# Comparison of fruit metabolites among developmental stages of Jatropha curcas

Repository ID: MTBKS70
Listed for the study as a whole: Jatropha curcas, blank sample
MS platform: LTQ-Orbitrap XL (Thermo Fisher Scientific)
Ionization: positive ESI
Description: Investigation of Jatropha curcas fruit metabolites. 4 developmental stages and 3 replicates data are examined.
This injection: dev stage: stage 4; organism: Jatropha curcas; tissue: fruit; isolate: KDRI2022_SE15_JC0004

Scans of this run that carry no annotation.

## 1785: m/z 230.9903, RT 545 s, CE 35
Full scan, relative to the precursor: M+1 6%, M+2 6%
89.0597:44,98.1291:50,99.0229:41,114.1261:99,114.9891:102,118.8515:26,124.0671:53,125.0930:47,133.0682:36,142.1418:999,143.0823:185,146.8430:60,149.0553:58,154.1178:52,159.0229:47,160.1232:29,161.0882:47,167.0339:61,169.0629:24,170.1266:107,171.1006:40,172.8436:121,175.1537:44,177.0765:56,182.1536:74,184.0548:208,185.0857:75,186.0945:299,187.0254:485,196.1760:27,208.8829:82,212.1439:652,213.1119:808,214.1495:42,222.7524:34,223.8404:29

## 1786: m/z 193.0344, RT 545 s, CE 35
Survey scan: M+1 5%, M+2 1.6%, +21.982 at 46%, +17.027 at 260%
147.0523:55,174.9395:999

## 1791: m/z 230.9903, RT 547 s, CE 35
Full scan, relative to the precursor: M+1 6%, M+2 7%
79.9855:39,83.0279:24,98.0452:17,108.9643:24,114.1358:85,124.1635:140,126.1566:37,130.9562:30,133.1761:31,134.8745:18,142.1575:999,143.0104:234,146.9845:80,150.9821:40,155.0358:20,158.1123:44,168.0121:18,173.1005:74,175.9883:19,184.1172:195,184.9780:114,186.0410:69,187.0009:637,188.0287:33,189.1737:152,191.0820:52,194.2227:57,196.0910:42,202.0082:170,204.2087:92,211.2074:83,212.0877:707,212.9691:953,214.0636:240,216.1687:26,217.8029:31

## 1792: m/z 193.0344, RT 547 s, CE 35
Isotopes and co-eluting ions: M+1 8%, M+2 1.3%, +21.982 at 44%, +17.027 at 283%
146.9772:64,174.9016:999

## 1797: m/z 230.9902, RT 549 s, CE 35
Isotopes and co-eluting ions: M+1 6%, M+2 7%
69.9711:114,99.0834:44,105.0815:42,119.0657:35,124.0436:59,125.0776:78,126.0435:72,127.0041:33,140.9443:35,142.1011:856,143.0265:127,157.0762:48,159.0928:143,174.0246:349,176.8618:50,184.0796:194,185.1405:143,186.2373:439,187.0662:750,187.9067:86,189.0467:218,191.1878:74,194.0138:67,195.1020:129,199.2023:37,199.8265:30,203.1189:130,204.1866:126,205.0751:30,210.2554:113,210.8898:28,212.0502:505,213.0558:999,214.2428:240,214.9565:41,221.2022:135

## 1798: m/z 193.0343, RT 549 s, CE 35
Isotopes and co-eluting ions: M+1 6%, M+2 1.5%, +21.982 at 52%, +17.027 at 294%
146.9523:71,174.9388:999

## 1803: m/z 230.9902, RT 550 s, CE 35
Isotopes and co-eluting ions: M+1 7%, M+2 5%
71.9964:34,84.1124:40,84.9714:83,96.1093:27,98.0538:54,99.0892:52,105.1013:35,115.1190:89,125.1053:63,129.1225:30,142.1164:715,154.0963:36,154.9998:104,158.0138:52,158.9031:49,162.1419:74,166.0329:38,168.2016:43,169.0662:43,170.0711:99,172.2050:70,174.1774:423,175.1436:89,184.0713:173,185.0495:83,186.1761:253,187.0027:999,193.1019:34,194.2280:128,195.2393:95,202.1422:47,203.2269:71,208.9889:58,212.2469:989,213.0303:798,214.2007:309

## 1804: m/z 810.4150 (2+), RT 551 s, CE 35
308.1874:28,439.3034:16,456.2675:22,538.3209:16,626.2321:16,666.0660:126,667.0245:32,671.5377:16,680.0156:471,681.0289:94,682.2112:13,722.6727:151,723.6212:29,727.4653:24,728.1996:33,736.6052:999,737.6177:155,788.0114:136,789.0865:37,792.8580:18,793.5433:57,794.5131:12,801.7338:145,802.4426:18,994.3948:36,995.4196:27,1065.3772:77,1066.3988:50,1136.5200:13,1164.4087:179,1165.4819:110,1166.4180:34,1221.4800:79,1222.4751:54,1223.4659:19,1358.3656:17

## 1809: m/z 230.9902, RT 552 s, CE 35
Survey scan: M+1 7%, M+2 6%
109.1119:32,114.0042:57,115.1158:59,131.9943:38,134.9773:51,142.0605:702,143.0951:67,155.9332:31,158.0841:35,159.1910:41,167.9135:61,168.9678:54,170.0742:59,171.1030:32,174.1730:281,176.1533:34,183.0619:49,184.1052:86,187.0275:636,188.0558:51,189.0569:172,194.1956:48,195.1333:63,200.1823:43,201.0730:48,202.0949:117,203.0990:121,204.0486:58,208.0315:63,208.9183:47,209.8397:85,210.9160:138,212.1038:361,213.0450:999,214.0817:94,222.2607:44

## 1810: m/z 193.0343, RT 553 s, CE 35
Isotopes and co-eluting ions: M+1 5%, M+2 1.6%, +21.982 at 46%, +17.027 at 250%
147.1030:62,150.0104:12,174.9095:999

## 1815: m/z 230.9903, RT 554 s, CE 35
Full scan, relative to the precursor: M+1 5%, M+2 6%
84.0751:25,85.0820:49,86.1228:28,102.1120:28,114.0090:49,124.0835:31,125.0121:63,142.1209:616,144.1732:39,147.0870:34,152.1205:32,167.9859:54,169.9162:134,170.8587:58,175.1505:35,182.0800:46,184.1134:146,184.9819:110,186.1765:225,187.0734:637,188.1206:76,188.9756:62,190.9860:30,193.1015:67,194.2355:53,195.0797:55,198.1437:44,202.0212:39,203.0900:85,206.8199:28,211.1674:90,212.1508:432,213.0682:999,214.1953:192,220.7699:39,221.9691:61

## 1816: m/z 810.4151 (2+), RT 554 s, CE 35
308.2077:44,439.2576:26,456.1396:35,538.2795:29,665.8465:99,666.4958:138,671.4601:27,680.0922:888,681.0612:189,722.5822:217,723.6376:55,727.6768:75,728.4477:28,736.3365:999,737.0600:932,738.0159:60,787.8505:165,788.5411:127,789.3500:26,792.7101:26,793.5502:154,794.5275:21,801.4509:106,802.1715:163,994.4368:54,995.5261:39,1065.4211:154,1066.4572:81,1067.4819:23,1164.3921:308,1165.4529:203,1166.5165:73,1221.4958:124,1222.5269:86,1223.4712:30,1358.4589:29

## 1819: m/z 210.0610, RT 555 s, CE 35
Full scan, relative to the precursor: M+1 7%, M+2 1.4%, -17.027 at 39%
174.9299:109,190.9549:20,192.9054:999,194.0370:11

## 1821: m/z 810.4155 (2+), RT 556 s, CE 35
308.1661:35,439.0407:36,456.1696:40,538.2904:39,555.2341:27,665.7734:142,666.5539:112,679.8438:456,680.5085:483,681.5340:36,722.6115:190,723.4965:47,727.6727:81,728.5366:22,736.3421:999,737.0871:794,738.1252:49,780.3077:30,787.7899:132,788.5276:178,793.1873:94,793.9475:55,801.7357:223,802.4921:38,994.3911:67,995.4258:35,1065.4692:125,1066.4547:70,1067.4692:21,1164.4125:282,1165.4407:180,1166.4561:71,1221.5264:117,1222.4958:99,1223.3608:23,1358.4833:25

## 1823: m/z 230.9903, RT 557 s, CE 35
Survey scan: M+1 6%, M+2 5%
69.9798:22,79.0089:16,85.0857:19,114.0187:19,118.1575:17,122.1590:17,125.1161:22,135.1093:29,141.0198:25,142.1714:44,148.1185:13,149.0630:53,150.9199:16,156.9413:16,159.1780:20,161.0903:20,169.0624:44,174.0090:19,175.0849:25,178.8949:20,182.1477:21,184.0931:33,185.1631:84,186.8969:999,189.0760:110,189.9557:13,194.1017:30,201.1114:13,202.1814:18,203.1132:58,207.2542:17,208.0478:53,209.2496:28,213.0373:488,215.1364:26,217.2245:56

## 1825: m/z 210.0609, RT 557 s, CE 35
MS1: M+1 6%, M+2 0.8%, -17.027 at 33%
174.9422:109,191.0316:26,192.9139:999,194.0440:13

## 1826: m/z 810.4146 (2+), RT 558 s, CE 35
308.2462:33,439.2481:15,456.1450:22,538.2428:22,555.2875:13,626.2742:14,665.8916:79,666.5181:61,680.0809:546,680.9515:80,681.5816:21,722.5861:122,723.5710:39,727.4048:23,728.1600:41,736.5445:999,737.4653:198,787.7646:96,788.6082:87,792.7919:24,793.5851:68,794.4050:16,801.7405:146,802.4938:17,994.4897:48,995.4111:17,1065.3921:77,1066.4312:55,1067.4775:16,1164.4231:194,1165.4521:118,1166.4734:49,1221.5184:77,1222.5530:55,1223.6215:18,1358.4883:17

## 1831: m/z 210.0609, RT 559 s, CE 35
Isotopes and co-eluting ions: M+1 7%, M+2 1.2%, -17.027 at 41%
175.0072:104,191.0637:30,192.8548:999

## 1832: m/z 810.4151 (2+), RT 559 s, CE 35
308.1499:43,439.1913:29,456.2413:38,538.2937:23,555.3222:21,626.3500:24,665.7921:99,666.5865:127,671.2749:32,679.8021:453,680.5195:500,681.5745:61,722.3146:102,723.0374:105,727.6519:45,728.5182:36,736.3312:999,737.1201:906,780.4583:23,787.8743:136,788.5941:142,793.0770:94,794.0937:68,801.3583:68,802.0556:169,994.3912:55,995.3372:35,1065.4917:160,1066.5525:67,1164.4081:299,1165.5291:210,1166.5292:70,1221.4833:143,1222.5404:78,1223.4409:34,1358.5504:28

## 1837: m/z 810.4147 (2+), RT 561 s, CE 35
308.2571:31,438.9865:18,456.2783:19,538.3328:18,555.3265:15,665.7762:46,666.4287:77,671.4620:15,679.8289:281,680.4872:290,681.5969:22,722.4150:60,723.0549:65,727.5803:37,728.4628:23,736.5718:999,737.5516:207,788.1301:144,789.1330:34,792.8625:46,793.6443:34,794.3147:26,801.7430:128,802.5354:26,994.3489:37,995.3135:23,1065.4255:81,1066.4661:47,1067.4508:16,1136.5009:22,1164.4192:183,1165.4674:110,1166.4712:45,1221.4995:72,1222.4772:49,1223.4797:23

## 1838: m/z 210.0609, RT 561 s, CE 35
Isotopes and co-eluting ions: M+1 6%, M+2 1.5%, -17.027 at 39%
174.9803:101,191.0506:31,192.8729:999

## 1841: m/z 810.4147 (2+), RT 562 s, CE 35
308.1559:24,421.2323:11,439.2031:14,456.2504:22,538.3360:13,555.2263:19,609.3045:17,666.0891:137,667.0345:31,671.5528:23,680.1226:552,680.9765:111,722.3726:55,723.0264:117,728.0872:35,736.6432:999,737.4661:204,788.3663:173,793.0706:29,793.7405:26,794.3870:22,801.7842:335,802.4677:317,994.3055:32,995.3452:30,1065.3770:63,1066.4036:68,1067.4863:19,1137.4480:18,1164.4149:141,1165.4653:188,1166.5575:46,1221.4673:62,1222.4589:78,1223.5697:35,1359.4346:14

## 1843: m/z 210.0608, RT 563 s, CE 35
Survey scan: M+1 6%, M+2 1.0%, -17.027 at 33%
174.9890:109,191.0093:37,192.8366:999,193.9565:11

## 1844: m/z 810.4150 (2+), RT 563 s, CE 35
308.1291:34,456.1792:31,538.1841:27,555.3986:25,665.8671:113,666.5895:95,671.5606:25,679.8727:537,680.5079:336,681.3893:57,722.5931:218,723.5922:35,727.6263:50,728.4727:40,736.3276:894,737.0712:999,787.8775:154,788.4999:117,789.4348:21,793.0115:83,793.8411:80,801.3409:48,802.0396:190,994.3784:55,995.3727:32,1065.3223:128,1066.4500:55,1067.4268:20,1164.4855:296,1165.5667:165,1166.5079:40,1221.5195:122,1222.5613:67,1223.5179:45,1358.4677:29,1359.6979:22

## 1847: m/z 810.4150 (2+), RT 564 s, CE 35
308.2887:29,439.2428:17,456.2719:22,538.1860:20,555.2433:15,626.2209:14,666.1849:156,667.1088:23,671.6813:15,679.8073:238,680.5472:457,722.6338:123,723.4631:36,727.8707:28,736.6843:999,737.5079:188,780.3715:16,787.8154:35,788.6588:150,792.6247:19,793.2561:15,793.9498:48,801.7889:297,802.4974:323,994.3450:47,995.4275:43,1065.4456:73,1066.4221:66,1067.4231:22,1163.8741:15,1164.4889:172,1165.4734:160,1166.4321:44,1221.4011:63,1222.4553:78,1223.5575:19

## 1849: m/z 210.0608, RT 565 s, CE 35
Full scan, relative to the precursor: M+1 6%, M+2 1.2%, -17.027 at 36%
174.9101:106,191.0389:41,192.9020:999,194.0146:11

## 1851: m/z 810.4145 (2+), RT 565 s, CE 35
308.1693:53,439.2321:29,456.1615:43,555.2018:32,665.8804:90,666.5463:91,667.5723:30,671.4602:26,679.7984:394,680.5223:483,681.6280:73,722.3893:102,723.0814:113,727.7488:36,728.6702:24,736.3549:913,737.1517:999,780.3909:21,788.0579:246,789.0551:70,792.8801:30,793.6888:82,801.8098:411,802.4797:91,994.3956:59,995.4048:40,1065.4236:132,1066.4510:65,1067.4740:29,1164.4460:302,1165.4568:165,1166.4636:67,1221.5320:117,1222.4919:73,1223.4930:31,1358.5511:20

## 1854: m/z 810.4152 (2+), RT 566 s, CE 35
308.0839:31,421.1415:13,456.1967:19,538.2008:19,555.2072:13,666.0673:128,667.0881:18,679.8683:305,680.5629:227,681.5284:47,722.5901:119,723.4117:25,727.6746:32,728.7225:20,736.5540:999,737.5392:151,780.1398:15,787.8216:88,788.6352:90,793.1501:50,793.9702:39,801.7878:125,802.6412:20,994.3475:43,995.4951:19,1065.4335:89,1066.4579:41,1067.4353:15,1164.4130:210,1165.4878:123,1166.4989:43,1221.5481:83,1222.5022:44,1223.4922:15,1358.6851:16,1359.5153:14

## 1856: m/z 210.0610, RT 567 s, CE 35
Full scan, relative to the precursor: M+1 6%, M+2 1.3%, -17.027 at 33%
174.9448:105,191.0092:43,192.9040:999,193.9268:24

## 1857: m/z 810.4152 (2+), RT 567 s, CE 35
308.2499:38,439.1462:24,456.2221:39,538.2740:30,555.2186:22,665.8168:112,666.6884:145,680.0209:902,681.0732:205,722.5574:220,723.5717:68,727.5609:42,728.3882:42,736.3293:999,737.0820:925,738.1277:80,780.6462:23,787.8375:168,788.5408:133,789.3419:41,793.0806:81,794.0522:93,801.4213:79,802.0381:386,994.4119:67,995.4935:35,1065.4629:141,1066.4161:63,1067.4552:31,1136.4937:22,1164.3698:325,1165.4946:183,1166.4182:70,1221.4821:114,1222.4858:85,1358.6278:26

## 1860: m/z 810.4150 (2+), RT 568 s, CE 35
308.2191:50,439.0775:30,456.2361:42,538.1346:34,626.2745:25,665.8752:131,666.6271:140,680.0594:765,681.0519:159,722.3817:152,723.3582:142,727.7240:76,728.4427:31,736.2834:898,737.0433:999,738.0701:47,780.3338:22,787.8098:141,788.5098:147,793.0877:86,794.1142:68,801.2475:70,802.0632:153,994.4548:74,995.4336:34,1065.3879:142,1066.4076:94,1067.5055:22,1136.4637:19,1164.4845:310,1165.4607:204,1166.4575:69,1221.5352:122,1222.4818:87,1223.4720:33,1358.4161:22

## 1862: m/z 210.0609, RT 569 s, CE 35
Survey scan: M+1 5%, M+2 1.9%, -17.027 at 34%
174.9639:100,190.9780:54,192.9106:999,194.0294:12

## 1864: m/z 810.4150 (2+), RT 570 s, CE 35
308.1830:27,456.2896:26,555.2451:17,626.2478:19,665.8692:54,666.5691:115,671.4578:19,679.7811:177,680.5024:523,681.4790:32,714.6744:15,722.6879:153,723.4836:56,728.0096:38,736.6816:999,737.4878:336,780.4384:16,787.8262:41,788.6041:184,793.7067:43,794.5266:20,801.8373:259,802.4680:426,803.3360:14,994.3794:39,995.3809:51,996.3976:14,1065.3770:61,1066.3602:85,1067.3630:17,1164.4451:136,1165.4882:179,1166.5072:78,1221.4504:59,1222.4519:80,1223.5133:24

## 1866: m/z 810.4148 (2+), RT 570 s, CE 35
308.1661:29,421.2476:21,439.0623:36,456.0418:46,538.2816:33,555.2991:31,611.4814:20,666.0471:197,666.9470:57,671.1163:25,680.0099:827,681.0881:150,722.3721:88,723.0720:118,727.6686:45,728.5775:39,736.3197:920,736.9922:999,737.9987:113,788.1086:274,789.0436:64,793.1115:106,793.8247:62,801.7357:217,802.6153:34,994.3555:83,995.4092:35,1065.4108:116,1066.4083:71,1164.3873:304,1165.4307:211,1166.5261:55,1221.4696:126,1222.5078:76,1223.5522:23,1358.5247:22

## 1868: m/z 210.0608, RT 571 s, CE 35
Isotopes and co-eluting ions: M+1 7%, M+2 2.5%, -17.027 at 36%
175.0053:91,191.0148:46,192.9055:999

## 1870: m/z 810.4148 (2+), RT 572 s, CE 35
308.1652:22,439.1428:20,456.2278:25,538.3112:19,555.2729:21,609.4014:13,666.2100:121,667.0493:40,679.9029:247,680.5914:567,682.0438:17,722.7958:161,723.5435:48,728.0042:56,736.7563:999,737.4689:359,779.7166:13,788.2692:147,788.9880:82,793.1994:20,793.8696:46,794.6070:18,802.2332:652,803.0547:64,994.4255:37,995.3816:38,1065.3513:55,1066.3916:114,1067.4358:39,1164.4033:126,1165.4202:234,1166.4866:64,1167.4912:17,1221.5486:51,1222.4885:104,1223.5499:37

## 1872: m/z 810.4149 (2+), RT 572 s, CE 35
308.1637:44,439.2361:26,456.1866:39,538.2755:24,555.2966:28,665.8066:121,666.4124:137,667.2388:43,680.0765:866,681.0450:175,722.3333:123,723.0825:156,727.6212:46,728.6038:36,736.3150:937,737.0108:999,737.9699:57,780.3326:22,787.8515:171,788.5328:133,789.3867:27,792.8300:46,793.6013:87,801.7780:205,994.3687:60,995.3474:38,1065.4724:118,1066.4536:71,1163.8093:30,1164.4163:308,1165.4858:176,1166.5129:70,1221.5492:115,1222.4595:77,1223.4736:36,1358.6406:22

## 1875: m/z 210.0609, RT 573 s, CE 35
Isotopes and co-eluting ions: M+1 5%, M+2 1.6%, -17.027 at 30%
174.9523:108,191.0832:59,192.8288:999

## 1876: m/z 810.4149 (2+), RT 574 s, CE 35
308.2844:25,439.0988:19,456.2142:15,538.2368:15,626.1642:15,666.1982:142,667.0087:40,672.1014:13,680.1551:520,681.0019:155,682.5793:13,722.7266:147,723.4638:31,727.7763:30,736.1605:69,736.7610:999,737.4684:284,780.3911:13,788.2263:166,789.1085:51,793.6753:65,794.4879:19,802.1104:543,802.9118:85,994.3731:39,995.3625:29,1065.5159:72,1066.4851:60,1067.5413:21,1164.4121:156,1165.4850:195,1166.4994:55,1221.3818:40,1222.4642:96,1223.5405:32,1358.7010:12

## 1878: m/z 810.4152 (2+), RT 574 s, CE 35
308.2860:52,456.3048:47,538.3491:39,555.3067:36,665.9821:202,667.0493:70,679.7676:491,680.5331:470,681.3986:48,722.5711:262,723.6008:58,727.1664:27,727.7820:55,728.5390:40,736.2879:941,737.0299:999,737.9630:105,788.0791:291,788.9299:56,793.1843:105,794.0453:54,801.7567:252,802.4864:34,994.3601:65,995.3029:43,1065.4753:152,1066.5347:103,1136.4698:22,1164.3960:315,1165.5105:210,1166.4998:81,1221.4207:142,1222.4858:92,1223.4875:28,1224.6516:26,1358.6099:36
